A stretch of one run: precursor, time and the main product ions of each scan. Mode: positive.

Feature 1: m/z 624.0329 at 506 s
477.989 | 5,
540.005 | 11,
558.016 | 4,
622.029 | 100

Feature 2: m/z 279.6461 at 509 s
104.109 | 20,
112.990 | 41,
118.921 | 17,
124.999 | 33,
136.931 | 23,
149.018 | 29,
154.939 | 60,
156.889 | 36,
162.946 | 38,
166.063 | 22,
174.900 | 16,
180.958 | 42,
181.024 | 15,
184.072 | 100,
185.072 | 16,
195.916 | 23,
198.966 | 39,
210.965 | 20,
217.874 | 16,
228.983 | 16,
240.099 | 20,
272.996 | 18

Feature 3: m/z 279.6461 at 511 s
104.108 | 27,
112.991 | 31,
118.917 | 23,
119.082 | 16,
124.999 | 29,
135.924 | 20,
136.930 | 63,
139.032 | 16,
156.892 | 33,
162.946 | 40,
166.062 | 25,
167.916 | 22,
172.948 | 16,
180.956 | 53,
181.968 | 19,
184.074 | 100,
185.928 | 18,
192.958 | 33,
198.967 | 16,
210.971 | 16,
233.133 | 16,
235.888 | 16

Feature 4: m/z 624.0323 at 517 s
393.970 | 3,
455.985 | 3,
477.989 | 4,
540.005 | 11,
558.016 | 4,
622.029 | 100

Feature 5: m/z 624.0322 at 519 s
393.969 | 3,
455.985 | 3,
477.988 | 4,
540.004 | 13,
558.014 | 5,
622.029 | 100

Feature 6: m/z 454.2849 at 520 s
155.008 | 6,
173.016 | 3,
282.274 | 17,
283.275 | 4,
313.268 | 100,
314.271 | 21

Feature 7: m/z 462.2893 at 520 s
95.085 | 7,
98.986 | 7,
123.072 | 5,
128.144 | 5,
142.048 | 5,
155.006 | 18,
180.171 | 6,
184.073 | 6,
198.049 | 7,
227.845 | 5,
290.280 | 100,
291.281 | 14,
292.239 | 6,
300.945 | 5,
303.107 | 5,
308.287 | 58,
309.292 | 16,
388.252 | 13,
391.142 | 5,
444.282 | 5,
445.280 | 11,
462.284 | 16

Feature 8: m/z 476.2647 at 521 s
120.963 | 8,
151.110 | 7,
184.081 | 9,
194.998 | 17,
202.153 | 7,
210.962 | 9,
226.171 | 7,
252.914 | 12,
290.928 | 11,
313.267 | 51,
314.270 | 18,
337.269 | 15,
345.075 | 7,
385.989 | 7,
415.214 | 39,
416.214 | 17,
423.178 | 7,
433.225 | 100,
433.287 | 9,
434.228 | 31,
449.195 | 15,
476.262 | 13

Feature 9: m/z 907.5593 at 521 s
102.090 | 9,
104.104 | 8,
120.080 | 23,
129.099 | 10,
136.075 | 16,
159.088 | 18,
184.069 | 15,
185.090 | 9,
211.138 | 13,
216.095 | 8,
240.128 | 12,
270.142 | 8,
282.273 | 12,
313.267 | 100,
314.269 | 9,
393.233 | 11,
436.273 | 26,
454.286 | 46,
455.286 | 11,
474.219 | 8,
496.325 | 22,
569.287 | 9

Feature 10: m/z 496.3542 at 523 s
104.110 | 32,
125.003 | 15,
166.066 | 4,
184.079 | 100,
185.081 | 9,
258.116 | 4,
313.280 | 9,
478.339 | 7,
496.352 | 20

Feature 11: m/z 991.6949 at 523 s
104.109 | 15,
184.077 | 25,
478.338 | 5,
496.351 | 100,
497.354 | 26,
498.354 | 4,
991.696 | 11

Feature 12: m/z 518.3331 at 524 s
104.109 | 32,
146.985 | 20,
184.077 | 5,
313.279 | 24,
314.284 | 5,
415.230 | 4,
459.257 | 100,
460.261 | 17,
461.261 | 3,
478.337 | 3,
518.333 | 10

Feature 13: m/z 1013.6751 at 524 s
104.109 | 34,
184.076 | 4,
459.258 | 37,
460.259 | 8,
496.349 | 8,
518.332 | 100,
519.334 | 27,
520.339 | 5,
1013.676 | 15

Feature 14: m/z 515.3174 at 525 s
104.108 | 31,
146.983 | 19,
162.946 | 5,
184.074 | 6,
240.099 | 5,
313.275 | 21,
314.280 | 4,
415.225 | 4,
437.206 | 3,
449.201 | 4,
459.251 | 100,
460.255 | 9,
478.260 | 3,
478.334 | 10,
479.339 | 4,
515.316 | 3

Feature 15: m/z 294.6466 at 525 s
102.093 | 19,
115.966 | 26,
116.971 | 14,
117.961 | 23,
118.920 | 12,
119.955 | 20,
152.899 | 13,
170.913 | 14,
184.077 | 35,
188.921 | 14,
196.931 | 27,
199.939 | 14,
206.926 | 13,
208.929 | 15,
211.953 | 13,
214.942 | 14,
226.941 | 15,
235.996 | 13,
237.993 | 71,
252.951 | 12,
256.004 | 100,
258.007 | 12

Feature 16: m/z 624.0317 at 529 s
475.993 | 3,
477.987 | 5,
540.005 | 12,
558.015 | 4,
622.029 | 100

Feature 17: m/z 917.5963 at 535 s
120.080 | 8,
129.102 | 14,
132.078 | 7,
155.010 | 13,
159.094 | 7,
216.062 | 11,
266.284 | 19,
284.293 | 11,
308.295 | 12,
339.288 | 100,
340.291 | 32,
341.293 | 11,
419.256 | 15,
420.283 | 16,
438.296 | 77,
439.298 | 18,
462.293 | 24,
463.214 | 7,
463.296 | 7,
480.305 | 76,
481.309 | 27,
482.259 | 9

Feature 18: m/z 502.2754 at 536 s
120.964 | 14,
136.926 | 18,
147.123 | 11,
154.946 | 11,
173.010 | 11,
179.009 | 12,
184.067 | 17,
194.996 | 40,
265.244 | 11,
266.276 | 18,
267.276 | 22,
289.930 | 11,
339.278 | 41,
340.282 | 13,
383.089 | 11,
441.214 | 34,
442.236 | 16,
443.242 | 55,
459.236 | 100,
460.235 | 30,
461.246 | 13,
502.276 | 15

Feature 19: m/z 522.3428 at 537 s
104.105 | 18,
124.997 | 7,
184.069 | 100,
185.072 | 5,
339.279 | 3,
504.331 | 4,
522.341 | 17

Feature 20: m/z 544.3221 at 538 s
104.104 | 30,
146.978 | 23,
184.068 | 6,
339.279 | 21,
340.283 | 5,
441.221 | 6,
485.249 | 100,
486.253 | 28,
487.256 | 7,
544.319 | 24

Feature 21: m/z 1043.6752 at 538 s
104.104 | 15,
184.069 | 22,
185.073 | 4,
504.329 | 7,
505.331 | 4,
522.340 | 100,
523.343 | 31,
524.349 | 6,
1043.674 | 9

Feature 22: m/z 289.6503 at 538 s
102.086 | 18,
104.103 | 26,
124.996 | 65,
140.981 | 15,
152.995 | 21,
153.018 | 17,
163.012 | 15,
170.908 | 22,
181.022 | 21,
184.068 | 100,
185.074 | 16,
196.924 | 34,
199.932 | 28,
206.919 | 21,
214.934 | 28,
237.986 | 38,
240.000 | 18,
240.092 | 30,
256.001 | 36,
258.011 | 20,
259.000 | 20,
270.995 | 24

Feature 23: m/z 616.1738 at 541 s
136.059 | 9,
148.035 | 7,
152.061 | 9,
157.970 | 8,
158.916 | 9,
184.074 | 8,
205.072 | 8,
245.033 | 8,
254.139 | 8,
309.227 | 8,
336.881 | 9,
339.289 | 14,
356.435 | 8,
405.725 | 7,
460.058 | 8,
555.148 | 8,
556.193 | 8,
557.165 | 36,
558.167 | 15,
567.236 | 8,
614.174 | 11,
616.173 | 100

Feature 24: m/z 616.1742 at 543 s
104.104 | 8,
133.086 | 10,
139.074 | 7,
144.080 | 7,
181.004 | 7,
184.075 | 11,
213.886 | 6,
281.895 | 8,
317.857 | 7,
320.812 | 7,
371.324 | 6,
393.960 | 9,
401.093 | 7,
436.733 | 7,
498.161 | 6,
512.603 | 7,
555.167 | 7,
557.164 | 30,
558.160 | 18,
559.163 | 10,
614.180 | 12,
616.174 | 100

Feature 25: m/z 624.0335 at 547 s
393.968 | 4,
475.992 | 3,
477.988 | 5,
540.005 | 12,
558.015 | 4,
622.028 | 100,
624.032 | 3

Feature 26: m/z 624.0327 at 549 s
455.986 | 3,
477.988 | 7,
540.005 | 14,
558.015 | 4,
622.029 | 100

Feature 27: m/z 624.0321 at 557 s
393.969 | 3,
477.988 | 5,
540.006 | 11,
558.014 | 4,
622.029 | 100

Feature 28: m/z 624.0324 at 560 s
477.988 | 5,
540.005 | 12,
558.015 | 4,
622.029 | 100,
624.031 | 3

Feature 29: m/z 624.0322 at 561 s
393.969 | 3,
455.985 | 3,
475.992 | 3,
477.988 | 5,
540.005 | 13,
558.015 | 4,
622.029 | 100

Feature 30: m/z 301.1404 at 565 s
113.974 | 16,
118.921 | 20,
118.994 | 25,
121.013 | 70,
127.028 | 19,
136.929 | 81,
137.006 | 100,
153.004 | 49,
154.003 | 22,
154.940 | 47,
155.020 | 19,
171.015 | 18,
172.953 | 18,
180.077 | 23,
203.093 | 20,
204.099 | 17,
210.965 | 33,
219.085 | 19,
221.102 | 25,
226.890 | 19,
228.976 | 16,
301.139 | 23

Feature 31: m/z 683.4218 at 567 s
104.105 | 12,
133.082 | 21,
138.045 | 8,
142.080 | 7,
162.971 | 8,
166.091 | 8,
179.139 | 8,
187.101 | 9,
195.066 | 8,
232.126 | 9,
251.043 | 8,
254.129 | 8,
301.135 | 13,
373.037 | 8,
390.211 | 7,
405.299 | 7,
471.174 | 8,
474.268 | 7,
487.263 | 9,
547.137 | 8,
558.574 | 10,
683.422 | 100

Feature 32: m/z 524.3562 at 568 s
104.104 | 17,
124.996 | 5,
184.068 | 100,
185.071 | 6,
341.293 | 6,
506.344 | 4,
524.355 | 14

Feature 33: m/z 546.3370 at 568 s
104.105 | 39,
133.081 | 10,
144.072 | 8,
146.977 | 36,
149.015 | 8,
164.985 | 8,
211.913 | 10,
227.075 | 7,
238.057 | 10,
241.054 | 8,
247.196 | 8,
257.952 | 7,
277.092 | 7,
285.945 | 18,
301.140 | 9,
341.294 | 23,
342.296 | 14,
487.265 | 100,
488.266 | 28,
489.268 | 10,
506.337 | 7,
546.345 | 18

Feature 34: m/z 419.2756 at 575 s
115.965 | 5,
147.096 | 4,
151.147 | 5,
155.067 | 7,
157.016 | 4,
158.024 | 4,
159.922 | 4,
178.815 | 4,
185.013 | 5,
203.178 | 4,
212.876 | 4,
245.198 | 4,
265.957 | 4,
283.824 | 5,
293.197 | 5,
319.216 | 4,
327.023 | 5,
327.814 | 4,
333.163 | 4,
358.965 | 4,
362.207 | 4,
419.274 | 100

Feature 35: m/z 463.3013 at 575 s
111.041 | 6,
112.049 | 8,
143.993 | 4,
156.076 | 4,
159.119 | 4,
165.956 | 4,
176.983 | 4,
184.791 | 5,
184.886 | 4,
225.004 | 5,
243.124 | 4,
255.069 | 4,
279.159 | 5,
294.314 | 50,
295.317 | 15,
312.325 | 18,
337.278 | 6,
343.262 | 5,
349.381 | 4,
392.300 | 5,
448.318 | 10,
463.302 | 100

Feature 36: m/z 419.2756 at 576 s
112.053 | 4,
133.101 | 5,
149.026 | 5,
150.011 | 4,
155.068 | 10,
157.988 | 5,
159.121 | 6,
164.058 | 5,
191.020 | 4,
193.056 | 4,
205.123 | 4,
246.123 | 5,
271.114 | 6,
293.133 | 6,
294.145 | 8,
294.925 | 5,
295.854 | 4,
310.024 | 5,
331.242 | 4,
335.128 | 4,
391.820 | 5,
419.274 | 100

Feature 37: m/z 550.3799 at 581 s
104.106 | 25,
124.999 | 8,
181.025 | 3,
184.071 | 100,
185.074 | 3,
186.077 | 5,
258.104 | 10,
367.317 | 3,
532.367 | 4,
550.379 | 19

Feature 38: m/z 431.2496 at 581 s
113.002 | 22,
119.081 | 7,
130.054 | 7,
130.996 | 7,
139.021 | 7,
142.007 | 8,
157.013 | 10,
169.024 | 26,
173.130 | 14,
174.924 | 7,
177.015 | 7,
185.025 | 8,
187.142 | 8,
188.999 | 7,
236.759 | 8,
285.176 | 9,
302.096 | 7,
312.068 | 7,
320.831 | 7,
415.184 | 7,
422.768 | 9,
429.313 | 100

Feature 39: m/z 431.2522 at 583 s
81.115 | 11,
112.997 | 42,
113.018 | 10,
133.103 | 11,
136.064 | 12,
141.019 | 11,
169.023 | 57,
174.941 | 11,
205.062 | 10,
210.050 | 14,
233.894 | 11,
254.066 | 11,
273.211 | 10,
278.997 | 10,
303.031 | 11,
338.204 | 11,
349.174 | 11,
357.202 | 12,
361.222 | 13,
407.092 | 14,
429.313 | 100,
429.385 | 14

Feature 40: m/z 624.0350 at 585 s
477.991 | 4,
540.006 | 12,
558.017 | 5,
622.031 | 100

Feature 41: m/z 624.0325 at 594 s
393.969 | 3,
475.992 | 4,
477.988 | 5,
540.005 | 14,
558.015 | 3,
622.029 | 100,
624.033 | 3

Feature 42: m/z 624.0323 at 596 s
393.969 | 4,
455.987 | 3,
477.987 | 4,
540.004 | 12,
558.014 | 4,
622.029 | 100

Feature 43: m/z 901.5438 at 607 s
112.999 | 16,
149.124 | 7,
151.146 | 11,
169.024 | 100,
169.059 | 7,
170.029 | 9,
187.033 | 13,
247.240 | 9,
338.268 | 8,
339.284 | 93,
340.287 | 20,
341.289 | 7,
385.163 | 10,
414.224 | 8,
433.263 | 19,
434.269 | 13,
447.241 | 7,
448.243 | 7,
474.264 | 8,
475.266 | 8,
492.272 | 7,
824.427 | 7

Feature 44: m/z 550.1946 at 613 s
170.916 | 16,
184.072 | 64,
184.931 | 15,
209.935 | 26,
211.915 | 41,
212.923 | 15,
225.963 | 17,
227.948 | 23,
229.927 | 72,
239.947 | 30,
240.955 | 25,
245.956 | 20,
247.934 | 53,
258.961 | 17,
267.934 | 17,
273.946 | 19,
283.956 | 25,
285.950 | 100,
336.171 | 16,
337.175 | 15,
339.287 | 15,
486.184 | 19

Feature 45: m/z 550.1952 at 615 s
104.105 | 16,
123.113 | 13,
184.072 | 68,
184.926 | 18,
195.927 | 15,
202.936 | 15,
211.915 | 62,
212.926 | 22,
223.958 | 15,
226.936 | 13,
227.945 | 30,
229.924 | 59,
230.934 | 34,
239.950 | 18,
245.958 | 15,
247.936 | 40,
255.224 | 13,
255.939 | 16,
257.958 | 23,
285.952 | 100,
334.152 | 13,
486.190 | 20

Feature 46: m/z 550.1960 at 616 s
104.104 | 15,
173.130 | 17,
184.073 | 45,
184.926 | 27,
199.952 | 18,
202.939 | 41,
211.916 | 30,
211.943 | 20,
212.918 | 36,
227.945 | 51,
229.926 | 76,
230.935 | 22,
239.949 | 15,
245.959 | 49,
247.938 | 34,
255.940 | 18,
257.954 | 17,
273.950 | 18,
285.953 | 100,
334.190 | 17,
354.199 | 18,
449.165 | 17

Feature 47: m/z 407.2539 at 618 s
98.054 | 7,
112.930 | 8,
112.999 | 92,
125.002 | 8,
136.064 | 8,
137.056 | 7,
138.863 | 8,
151.152 | 10,
165.163 | 9,
166.086 | 8,
169.026 | 100,
170.028 | 15,
171.035 | 11,
184.071 | 13,
184.092 | 8,
186.932 | 9,
203.186 | 7,
278.107 | 7,
299.173 | 8,
306.186 | 7,
347.311 | 8,
383.800 | 7

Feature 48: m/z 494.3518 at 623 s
155.006 | 6,
156.960 | 16,
168.873 | 6,
169.027 | 7,
184.069 | 7,
229.228 | 6,
249.889 | 6,
303.179 | 7,
322.341 | 100,
323.342 | 20,
324.346 | 8,
339.287 | 7,
340.353 | 21,
341.350 | 13,
369.294 | 7,
413.316 | 8,
414.317 | 10,
420.313 | 11,
463.207 | 22,
464.216 | 7,
491.280 | 6,
494.349 | 18

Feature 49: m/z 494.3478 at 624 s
124.081 | 4,
142.022 | 4,
155.006 | 8,
156.957 | 8,
168.952 | 4,
267.154 | 4,
322.339 | 100,
323.343 | 18,
324.345 | 6,
339.287 | 5,
340.277 | 4,
340.350 | 24,
341.355 | 8,
369.291 | 8,
413.314 | 4,
420.313 | 7,
463.208 | 11,
464.209 | 5,
476.337 | 10,
491.291 | 5,
492.278 | 4,
494.345 | 11

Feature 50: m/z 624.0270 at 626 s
393.967 | 4,
475.988 | 3,
477.984 | 5,
540.001 | 12,
558.011 | 4,
622.023 | 100

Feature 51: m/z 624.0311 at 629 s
393.970 | 3,
475.992 | 4,
477.988 | 5,
540.005 | 13,
558.014 | 5,
622.029 | 100

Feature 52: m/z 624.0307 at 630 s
393.969 | 3,
455.985 | 4,
475.990 | 4,
477.988 | 6,
540.005 | 13,
558.016 | 6,
622.029 | 100

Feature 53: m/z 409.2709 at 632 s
97.066 | 7,
109.103 | 7,
112.999 | 100,
126.970 | 7,
136.999 | 7,
141.959 | 16,
143.986 | 6,
146.990 | 8,
152.924 | 7,
155.982 | 9,
158.998 | 7,
169.026 | 88,
169.999 | 6,
171.013 | 6,
174.992 | 7,
198.040 | 7,
198.988 | 7,
207.118 | 7,
210.058 | 8,
232.042 | 7,
325.267 | 6,
409.272 | 7

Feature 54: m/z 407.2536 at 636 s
89.062 | 7,
94.992 | 7,
113.000 | 78,
139.019 | 8,
147.953 | 7,
155.001 | 7,
163.019 | 7,
165.038 | 10,
166.063 | 7,
169.027 | 100,
171.030 | 9,
176.006 | 7,
179.014 | 11,
233.073 | 7,
236.019 | 7,
262.021 | 7,
265.825 | 7,
271.995 | 7,
274.189 | 7,
299.779 | 7,
318.180 | 7,
369.721 | 7

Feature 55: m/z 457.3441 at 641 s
112.996 | 8,
115.961 | 8,
169.025 | 9,
171.031 | 8,
185.027 | 8,
201.079 | 8,
235.855 | 8,
256.160 | 8,
257.938 | 8,
281.933 | 7,
295.810 | 8,
296.139 | 7,
302.960 | 8,
342.299 | 9,
344.420 | 7,
347.137 | 7,
363.999 | 8,
365.309 | 7,
399.829 | 7,
414.245 | 8,
441.157 | 9,
457.344 | 100

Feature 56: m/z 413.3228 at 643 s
52.015 | 11,
94.988 | 9,
98.105 | 11,
112.998 | 43,
127.996 | 12,
135.065 | 10,
141.963 | 9,
169.025 | 9,
171.005 | 19,
176.996 | 9,
181.020 | 10,
183.028 | 9,
196.017 | 10,
213.027 | 9,
214.955 | 11,
312.216 | 9,
339.212 | 12,
343.841 | 10,
347.882 | 9,
390.397 | 11,
390.833 | 10,
413.321 | 100

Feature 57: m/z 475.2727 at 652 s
112.998 | 17,
133.082 | 9,
134.980 | 29,
153.021 | 10,
154.972 | 9,
169.022 | 15,
176.991 | 14,
177.159 | 9,
199.986 | 11,
204.183 | 13,
226.107 | 10,
258.238 | 13,
303.178 | 9,
339.283 | 15,
341.297 | 41,
342.308 | 15,
381.293 | 22,
390.122 | 9,
396.125 | 9,
443.250 | 13,
473.251 | 15,
475.272 | 100

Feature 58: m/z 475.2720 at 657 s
134.978 | 48,
137.064 | 6,
209.015 | 29,
270.983 | 7,
285.270 | 9,
339.287 | 9,
340.285 | 7,
341.301 | 58,
342.301 | 18,
343.184 | 10,
352.012 | 6,
359.145 | 6,
361.198 | 7,
362.204 | 6,
381.293 | 7,
394.199 | 6,
441.229 | 7,
443.238 | 7,
457.258 | 8,
472.244 | 8,
473.257 | 15,
475.271 | 100

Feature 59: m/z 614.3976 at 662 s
177.112 | 9,
184.017 | 10,
210.032 | 19,
213.037 | 10,
215.037 | 9,
237.055 | 9,
238.062 | 15,
255.070 | 9,
263.072 | 11,
275.072 | 18,
277.087 | 28,
278.092 | 17,
291.104 | 11,
295.099 | 20,
296.099 | 10,
309.113 | 17,
330.143 | 15,
332.144 | 21,
334.159 | 100,
335.163 | 42,
336.167 | 15,
352.170 | 9

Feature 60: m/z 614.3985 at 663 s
64.950 | 14,
129.972 | 14,
168.103 | 13,
177.110 | 16,
237.054 | 14,
247.053 | 16,
251.077 | 19,
262.059 | 14,
263.073 | 13,
269.083 | 27,
277.093 | 37,
278.094 | 16,
295.094 | 26,
296.096 | 17,
330.122 | 16,
332.142 | 23,
333.146 | 16,
334.158 | 100,
335.160 | 69,
336.168 | 13,
431.257 | 13,
557.161 | 30

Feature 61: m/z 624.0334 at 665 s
393.970 | 3,
455.986 | 4,
475.992 | 4,
477.989 | 6,
540.006 | 14,
558.015 | 4,
622.029 | 100

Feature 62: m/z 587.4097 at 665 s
147.122 | 6,
163.151 | 5,
179.014 | 6,
182.000 | 6,
205.947 | 6,
210.110 | 5,
214.079 | 5,
232.134 | 7,
242.956 | 6,
262.906 | 6,
265.145 | 6,
308.906 | 6,
333.288 | 5,
337.199 | 7,
360.183 | 5,
380.125 | 5,
453.009 | 5,
478.962 | 5,
506.993 | 6,
536.623 | 5,
558.013 | 7,
587.413 | 100

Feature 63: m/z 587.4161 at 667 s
124.085 | 8,
137.046 | 9,
144.085 | 10,
161.113 | 10,
189.005 | 8,
226.155 | 9,
232.980 | 9,
241.893 | 8,
242.886 | 8,
255.137 | 10,
299.146 | 19,
301.142 | 9,
309.177 | 8,
323.934 | 10,
334.161 | 12,
352.157 | 13,
376.906 | 9,
405.219 | 9,
542.157 | 8,
547.065 | 8,
558.024 | 20,
587.416 | 100

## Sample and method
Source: Homo sapiens
Instrument: maXis
Method: aqueous extract, maXis
Material: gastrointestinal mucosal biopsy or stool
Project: Human dataset
Keywords: Human, Gastrointestinal tract
